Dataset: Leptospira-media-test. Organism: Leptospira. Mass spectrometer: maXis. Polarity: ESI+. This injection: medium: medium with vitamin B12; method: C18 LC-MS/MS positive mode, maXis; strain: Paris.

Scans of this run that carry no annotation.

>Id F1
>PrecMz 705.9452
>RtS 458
mz Intensity
89.0595 35
109.1020 28
133.0857 143
134.0914 20
177.1127 46
184.0746 31
239.2314 22
283.2633 1000
284.2670 172
285.2710 29
309.2796 37
375.1986 22
437.2386 35
481.2576 25

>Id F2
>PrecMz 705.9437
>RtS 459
mz Intensity
89.0607 41
133.0859 108
177.1130 46
184.0743 26
239.2361 25
283.2639 1000
284.2695 147
287.1483 29
349.1875 28
375.2017 32
393.2114 25
419.2285 24
437.2366 28
679.7346 23

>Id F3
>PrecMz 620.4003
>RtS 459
mz Intensity
133.0841 46
283.2634 330
284.2688 60
289.9424 57
309.2770 69
331.9532 69
351.9617 65
353.9584 37
393.9702 171
413.9778 93
415.9722 116
455.9888 198
457.9811 54
475.9939 181
477.9885 352
478.9915 36
540.0060 1000
541.0110 92
558.0161 322
559.0184 33
617.3662 86
617.8647 67

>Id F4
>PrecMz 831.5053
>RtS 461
mz Intensity
89.0583 62
133.0859 144
137.0584 20
175.0903 20
177.1118 42
199.0940 18
261.1328 22
283.2656 41
309.2010 18
309.2791 616
310.2850 148
311.2902 49
331.1764 19
375.1988 28
437.2346 24
525.2911 25
685.3478 20
828.4918 96
828.9919 138
829.4902 68
829.9951 31
831.4999 1000

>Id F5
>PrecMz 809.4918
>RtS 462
mz Intensity
87.0444 18
89.0598 74
133.0860 126
155.0704 19
177.1129 55
261.1300 22
265.2522 17
309.2800 566
310.2838 154
311.2954 84
349.1856 18
419.2266 17
437.2376 17
481.2643 15
525.2913 16
765.4798 15
787.4756 23
806.4803 137
806.9772 90
807.4802 55
807.9893 17
809.4861 1000

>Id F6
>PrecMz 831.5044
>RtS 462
mz Intensity
89.0612 39
131.0715 15
133.0859 85
155.0731 19
177.1131 34
199.0987 15
265.2509 15
283.1733 15
283.2654 15
309.2786 526
310.2820 186
311.2935 38
375.2065 27
393.2133 19
481.2654 21
685.8538 16
809.4756 19
828.4984 89
828.9911 93
829.4892 66
829.9886 19
831.4980 1000

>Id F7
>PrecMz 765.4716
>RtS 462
mz Intensity
87.0440 40
89.0610 66
133.0848 192
177.1118 63
265.2473 37
283.2624 108
287.1461 43
305.1570 37
309.2788 1000
310.2836 209
311.2928 112
331.1694 33
481.2690 41
642.3842 48
708.9280 45
730.4379 42
730.9403 42
740.4421 32
762.4512 170
762.9517 167
763.4541 82
763.9559 60

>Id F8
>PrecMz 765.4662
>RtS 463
mz Intensity
89.0605 92
133.0858 131
135.1173 29
177.1107 58
243.1201 26
247.2462 22
265.2379 19
283.2626 61
309.1979 22
309.2790 581
310.2822 161
311.2931 69
393.2065 23
481.2682 30
525.2879 27
619.8132 26
708.4429 22
762.4547 144
762.9587 126
763.4484 69
763.9552 33
765.4599 1000

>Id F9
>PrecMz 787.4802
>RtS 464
mz Intensity
89.0621 43
99.0436 14
133.0865 102
135.1155 16
177.1099 41
265.2502 18
297.2808 16
309.2793 517
310.2823 138
311.2939 70
327.1995 15
331.1753 20
349.1828 16
393.2161 17
619.3033 18
664.4122 15
721.4420 18
784.4608 109
784.9675 110
785.4676 63
785.9504 25
787.4750 1000

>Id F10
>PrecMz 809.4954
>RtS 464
mz Intensity
89.0629 37
121.1004 18
133.0860 121
175.1000 23
177.1122 72
221.1399 17
287.1432 23
297.2756 17
305.1611 28
309.2789 548
310.2823 188
311.2954 60
312.2990 23
331.1779 16
393.2084 18
437.2348 16
525.2875 22
806.4788 126
806.9818 119
807.4794 62
807.9896 28
809.4872 1000

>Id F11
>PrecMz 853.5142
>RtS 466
mz Intensity
133.0856 78
309.2785 559
310.2821 135
311.2939 51
437.2364 41
743.4725 42
765.9646 51
825.5138 49
849.5560 257
850.5607 369
851.0027 75
851.5422 307
853.5130 1000

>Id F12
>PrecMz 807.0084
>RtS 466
mz Intensity
89.0610 157
133.0871 258
177.1103 138
297.2785 89
298.2803 64
305.1537 69
309.2793 1000
310.2834 234
311.2901 192
393.2075 94
481.2755 62
721.9557 66
781.9746 88
803.4887 333
804.0001 262
804.4964 245
805.4346 110

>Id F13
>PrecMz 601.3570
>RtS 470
mz Intensity
307.2614 113
393.2200 52
598.3491 91
598.8618 66
601.3526 1000

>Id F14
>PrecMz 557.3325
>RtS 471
mz Intensity
89.0581 53
307.2629 188
554.3695 73
554.8734 116
557.3327 1000

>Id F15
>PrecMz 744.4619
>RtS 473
mz Intensity
133.0883 69
269.2512 52
309.2765 102
311.2958 279
312.2993 77
603.5360 178
604.5383 70
741.4396 81
741.5400 51
742.9326 52
744.4572 1000

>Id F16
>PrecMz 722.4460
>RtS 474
mz Intensity
133.0845 104
309.2794 67
311.2960 381
312.3026 82
437.2368 49
525.2847 46
577.5236 120
578.5217 290
579.5304 95
693.4204 50
719.4147 66
720.9338 67
722.4451 1000

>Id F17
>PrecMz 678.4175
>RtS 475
mz Intensity
133.0858 134
309.2841 70
311.2925 330
312.2994 74
676.4014 71
678.4161 1000

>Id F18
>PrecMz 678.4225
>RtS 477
mz Intensity
133.0866 88
177.1132 54
184.0744 48
283.2653 107
311.2952 446
312.2967 94
393.2063 53
481.2653 55
636.3895 51
675.4099 98
675.9132 50
678.4191 1000

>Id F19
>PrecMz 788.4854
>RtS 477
mz Intensity
89.0600 73
133.0873 108
269.2519 98
311.2959 351
312.3028 120
759.4691 71
785.4728 66
785.9693 53
786.4667 86
788.4834 1000

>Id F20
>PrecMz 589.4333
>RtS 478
mz Intensity
133.0853 20
283.2669 56
284.2658 21
311.2972 66
312.3029 23
558.0276 16
589.4320 1000

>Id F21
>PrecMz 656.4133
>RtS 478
mz Intensity
133.0876 130
134.0859 61
177.1141 55
283.2638 230
284.2676 72
311.2968 656
312.2997 67
636.0539 54
654.3966 68
656.4064 1000

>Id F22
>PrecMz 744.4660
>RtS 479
mz Intensity
133.0876 87
177.1123 49
269.2451 58
311.2976 312
437.2346 54
481.2745 40
603.5394 115
604.5417 42
741.4511 119
742.9565 41
744.4647 1000

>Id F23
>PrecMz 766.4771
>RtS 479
mz Intensity
89.0565 42
133.0861 101
309.2776 44
311.2966 291
312.3016 50
619.3089 39
763.4736 100
763.9642 110
766.4736 1000

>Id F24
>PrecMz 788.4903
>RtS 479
mz Intensity
89.0603 42
133.0887 45
177.1140 65
309.2785 56
311.2957 292
312.3040 104
784.9747 47
785.4830 96
785.9888 57
788.4868 1000

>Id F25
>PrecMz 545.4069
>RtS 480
mz Intensity
283.2668 97
545.4062 1000

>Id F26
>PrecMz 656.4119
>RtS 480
mz Intensity
89.0612 42
113.0642 41
133.0874 108
177.1151 51
251.0928 42
283.2674 321
284.2692 104
309.2833 66
311.2985 466
312.3052 56
636.0541 62
636.3729 38
636.4061 49
653.4081 47
656.4072 1000

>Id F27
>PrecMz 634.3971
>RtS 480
mz Intensity
283.2661 295
284.2682 104
311.2993 223
312.2989 100
481.2704 43
569.3196 37
631.3748 53
631.4597 35
631.8826 41
634.3932 1000

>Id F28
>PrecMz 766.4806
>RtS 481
mz Intensity
133.0876 100
155.0724 30
177.1135 33
221.1422 27
309.2886 40
311.2979 479
312.3008 70
569.3200 28
763.4565 57
763.9648 89
764.4676 70
764.9633 27
766.4743 1000

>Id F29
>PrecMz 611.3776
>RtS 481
mz Intensity
89.0622 24
133.0896 13
177.1157 23
283.2666 206
284.2690 37
309.2833 13
311.2991 114
312.3009 40
608.3668 21
608.8698 20
609.3653 22
611.3767 1000

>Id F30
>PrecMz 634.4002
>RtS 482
mz Intensity
89.0619 43
133.0899 45
283.2665 391
284.2710 85
311.2977 360
312.3046 86
481.2684 74
525.2911 54
569.3280 45
631.3887 37
631.8940 59
634.3946 1000

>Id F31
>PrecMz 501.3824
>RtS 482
mz Intensity
283.2621 64
501.3817 1000

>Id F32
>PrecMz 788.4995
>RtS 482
mz Intensity
89.0621 35
109.1024 18
111.0446 16
133.0881 124
166.0944 19
177.1128 50
201.1166 15
221.1402 16
243.1266 19
311.2996 433
312.3008 126
331.1777 31
375.2042 19
419.2268 15
437.2524 23
481.2728 37
700.4374 15
785.1483 17
785.4764 59
785.9737 76
786.4783 46
788.4901 1000

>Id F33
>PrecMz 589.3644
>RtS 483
mz Intensity
87.0452 6
89.0615 16
95.0867 7
133.0879 16
261.1404 9
283.2682 208
284.2726 39
311.3014 41
312.3032 10
437.2444 6
479.2593 6
586.3560 15
586.8592 10
587.3629 11
589.3650 1000

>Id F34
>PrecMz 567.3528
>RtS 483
mz Intensity
89.0609 12
99.0469 8
111.0488 6
133.0892 21
155.0716 8
283.2682 253
284.2726 61
285.2758 7
311.2999 31
312.2991 8
375.2107 6
479.2544 8
564.3390 23
564.8171 9
567.3524 1000

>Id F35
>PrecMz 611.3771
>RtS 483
mz Intensity
133.0874 29
155.0720 13
283.2678 243
284.2695 51
309.2920 15
311.2987 131
312.2971 21
481.2766 19
508.8936 13
592.3680 15
608.3685 23
609.3715 38
611.3784 1000

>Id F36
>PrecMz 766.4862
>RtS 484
mz Intensity
89.0624 39
99.0469 20
133.0873 113
177.1167 27
267.2816 18
305.1621 14
311.2990 509
312.3014 138
419.2341 16
437.2365 14
481.2680 27
527.4034 13
589.3604 14
763.4717 105
763.9688 64
764.4640 58
764.9601 16
766.4786 1000

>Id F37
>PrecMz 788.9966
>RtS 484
mz Intensity
89.0617 24
133.0881 107
137.0627 17
155.0726 19
175.0982 20
177.1121 39
199.1012 21
309.2769 26
311.3004 503
312.3027 131
313.3057 22
331.1826 29
419.2292 16
481.2773 28
525.2929 37
641.3314 20
785.4899 39
785.9866 78
786.4948 34
786.9882 37
787.4877 29
788.9949 1000

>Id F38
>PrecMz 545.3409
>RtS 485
mz Intensity
89.0624 8
133.0880 14
177.1166 8
251.0789 6
261.1365 6
283.2689 301
284.2713 73
285.2747 8
311.3036 11
523.2945 6
542.3313 26
542.8265 11
543.3339 9
543.8386 6
545.3395 1000

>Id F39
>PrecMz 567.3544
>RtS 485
mz Intensity
89.0621 10
111.0476 7
133.0871 12
155.0720 5
177.1225 8
238.0963 5
239.2409 6
283.2693 236
284.2753 54
309.2888 8
311.2978 23
312.2997 6
391.2020 8
437.2511 5
464.5639 6
479.2570 5
480.2527 6
564.3466 11
564.8421 8
565.3551 9
567.3535 1000

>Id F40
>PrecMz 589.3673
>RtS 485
mz Intensity
133.0916 15
283.2692 189
284.2735 49
309.2890 16
311.3024 63
312.3070 11
586.3700 19
586.8578 23
589.3666 1000

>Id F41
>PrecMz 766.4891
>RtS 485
mz Intensity
89.0626 37
133.0877 110
134.0935 15
177.1177 38
195.1292 20
199.1008 18
243.1265 20
283.1800 18
287.1609 23
311.3002 538
312.3038 105
313.3063 18
419.2396 20
437.2440 17
481.2670 20
525.2936 24
744.4645 18
763.4735 57
763.9720 67
764.4786 42
764.9747 36
766.4809 1000

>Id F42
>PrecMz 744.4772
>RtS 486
mz Intensity
89.0608 25
131.0699 12
133.0888 90
177.1183 42
221.1398 13
239.1425 13
243.1214 18
309.2871 12
311.3003 582
312.3022 117
331.1871 19
415.2671 14
525.2980 14
603.5428 46
604.5465 37
605.5651 18
712.9411 17
741.4555 69
741.9636 59
742.4559 36
742.9529 15
744.4679 1000

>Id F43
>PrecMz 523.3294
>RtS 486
mz Intensity
89.0615 8
99.0466 9
133.0887 16
155.0756 9
204.0874 12
283.2706 399
284.2718 55
285.2733 11
303.1508 10
347.1784 11
435.2258 10
499.3773 9
520.2823 10
520.3193 25
520.8183 20
523.3279 1000

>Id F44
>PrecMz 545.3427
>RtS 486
mz Intensity
89.0608 14
133.0911 10
283.2692 254
284.2731 69
285.2715 7
309.2886 16
311.3076 8
391.1867 7
542.3431 14
542.8398 10
545.3422 1000

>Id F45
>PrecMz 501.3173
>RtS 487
mz Intensity
87.0482 21
99.0472 16
133.0908 38
251.0839 17
283.2711 573
284.2725 117
285.2784 19
498.3037 33
499.3203 20
501.3165 1000

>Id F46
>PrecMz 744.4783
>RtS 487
mz Intensity
89.0614 49
133.0891 109
177.1161 36
199.1002 23
243.1314 22
287.1553 20
309.2822 18
311.3011 660
312.3035 150
313.3086 26
331.1812 24
375.2100 18
481.2762 21
603.5511 31
604.5454 22
605.5540 21
712.4395 23
712.9528 19
741.4649 99
741.9590 63
742.4650 48
744.4724 1000

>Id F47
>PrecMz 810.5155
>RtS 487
mz Intensity
89.0619 51
133.0882 103
177.1172 52
243.1288 19
309.2900 14
311.2465 17
311.3022 675
312.3051 166
313.3076 26
375.2093 19
419.2369 15
437.2381 15
481.2770 14
525.3037 18
569.3251 14
722.9537 16
788.5027 15
807.5042 69
808.0044 93
808.4962 41
810.5117 1000

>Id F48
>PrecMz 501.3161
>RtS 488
mz Intensity
111.0468 15
133.0894 24
161.0690 15
174.0780 18
238.1090 19
260.1169 19
283.2172 15
283.2715 562
284.2312 25
284.2740 123
498.3100 58
498.8089 32
501.3145 1000

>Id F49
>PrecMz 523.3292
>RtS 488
mz Intensity
129.0615 14
133.0918 16
144.0835 14
155.0752 12
177.1132 19
283.2154 17
283.2704 517
284.2762 87
311.3010 43
520.3203 13
520.8187 15
523.3292 1000

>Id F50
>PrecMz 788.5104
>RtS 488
mz Intensity
89.0616 29
133.0895 114
155.0745 16
177.1170 53
217.1111 16
243.1283 16
283.1807 17
287.1587 25
311.3031 700
312.3051 129
313.3113 21
331.1803 18
375.2121 21
419.2370 20
481.2747 22
766.4887 20
785.4926 83
785.9897 57
786.4988 55
788.5012 1000

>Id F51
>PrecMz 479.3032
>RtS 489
mz Intensity
89.0602 49
111.0486 48
252.0586 60
283.2179 47
283.2710 836
284.2740 243
308.1199 50
364.1943 56
476.2944 69
477.3002 50
479.3022 1000

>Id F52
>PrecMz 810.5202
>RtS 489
mz Intensity
89.0616 33
133.0890 109
155.0742 17
177.1183 43
243.1317 18
311.3022 732
312.3066 155
463.2668 19
481.2695 24
525.3000 21
744.4758 15
744.9771 16
807.5089 71
808.0071 61
808.5019 32
809.0098 21
810.5143 1000

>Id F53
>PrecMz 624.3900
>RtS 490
mz Intensity
309.2856 44
413.9833 20
476.0046 26
477.9978 43
540.0177 110
558.0296 34
622.0415 1000
624.3896 215

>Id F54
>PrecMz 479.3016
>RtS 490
mz Intensity
95.0889 47
216.0834 45
251.0496 46
283.2254 51
283.2691 1000
284.2740 240
307.1205 45
476.2851 89
479.3032 565

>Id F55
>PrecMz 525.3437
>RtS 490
mz Intensity
123.1173 21
283.2698 280
284.2745 82
309.2986 17
311.2978 34
522.3389 21
522.6107 19
523.3286 214
523.8322 85
525.3428 1000

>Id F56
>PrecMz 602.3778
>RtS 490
mz Intensity
83.0863 6
89.0622 10
111.0467 7
133.0890 13
177.1197 6
287.1536 5
309.2866 224
310.2897 56
311.3002 25
435.2232 6
479.2528 5
495.3144 5
565.2998 5
599.3666 14
599.8790 8
602.3765 1000

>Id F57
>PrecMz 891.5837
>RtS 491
mz Intensity
133.0884 9
283.2717 31
284.2732 18
311.3039 14
312.3055 5
722.4532 6
810.5118 8
832.5187 7
833.0217 6
855.0388 7
891.5829 1000

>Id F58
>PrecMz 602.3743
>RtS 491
mz Intensity
81.0715 7
89.0615 11
133.0861 12
135.1219 7
155.0730 7
177.1149 6
305.1539 8
309.2845 254
310.2870 57
311.2996 25
391.2061 5
479.2610 7
599.3575 12
599.8643 8
600.3696 6
600.4384 5
602.3746 1000

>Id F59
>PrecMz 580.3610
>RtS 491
mz Intensity
89.0606 14
99.0445 7
129.0563 5
133.0876 10
309.2841 233
310.2875 42
311.2969 13
312.3030 5
435.2259 7
479.2549 6
577.3494 21
577.6862 12
577.8517 10
578.0307 6
578.3572 6
580.3601 1000

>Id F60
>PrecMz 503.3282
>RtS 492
mz Intensity
89.0613 27
133.0871 53
196.0883 23
218.1113 27
283.2671 397
284.2661 54
500.3174 27
500.3710 39
500.8239 30
501.3150 115
503.3270 1000

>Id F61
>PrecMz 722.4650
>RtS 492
mz Intensity
87.0450 25
89.0614 64
109.1031 22
133.0874 127
137.0622 21
155.0748 20
177.1145 45
243.1247 20
287.1565 29
311.2997 1000
312.3019 279
313.3065 20
331.1835 24
437.2442 26
577.5244 23
578.5336 69
579.5382 37
700.4340 22
719.4467 112
719.9498 125
720.4540 48
720.9506 22

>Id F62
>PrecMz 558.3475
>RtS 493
mz Intensity
87.0455 6
89.0616 14
95.0881 8
99.0480 6
111.0470 7
133.0894 24
135.1161 6
177.1161 9
265.2609 6
305.1678 6
309.2852 288
310.2873 73
311.2928 21
555.3373 15
555.8362 19
558.3467 1000

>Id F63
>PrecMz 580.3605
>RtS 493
mz Intensity
89.0616 9
95.0892 8
99.0483 6
111.0435 6
133.0883 11
309.2836 262
310.2884 60
311.2979 15
577.3517 24
577.6924 11
577.8558 14
578.0237 6
578.3591 6
580.3594 1000
